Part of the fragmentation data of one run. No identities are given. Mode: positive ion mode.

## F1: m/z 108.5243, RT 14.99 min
<pre>
77.9986 <0.084>
86.0054 <0.069>
87.0040 <1.000>
88.0048 <0.040>
90.9486 <0.057>
95.0135 <0.037>
96.0095 <0.358>
99.9481 <0.184>
100.9418 <0.057>
</pre>

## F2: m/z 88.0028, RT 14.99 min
<pre>
87.0038 <1.000>
</pre>

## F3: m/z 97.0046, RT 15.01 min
<pre>
77.9989 <0.309>
78.9991 <0.066>
81.9380 <0.036>
82.9967 <0.109>
87.0039 <1.000>
88.0052 <0.099>
90.9472 <0.219>
</pre>

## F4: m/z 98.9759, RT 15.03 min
<pre>
77.9989 <0.139>
85.9940 <0.042>
86.0125 <0.081>
87.0044 <1.000>
88.0078 <0.065>
89.0068 <0.087>
90.9428 <0.079>
96.0092 <0.311>
97.0086 <0.051>
98.9739 <0.081>
</pre>

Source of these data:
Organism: Citrus sinensis
MS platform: maXis 4G
Strain: Valencia orange
Material: leaf
Extract: ethanol
Data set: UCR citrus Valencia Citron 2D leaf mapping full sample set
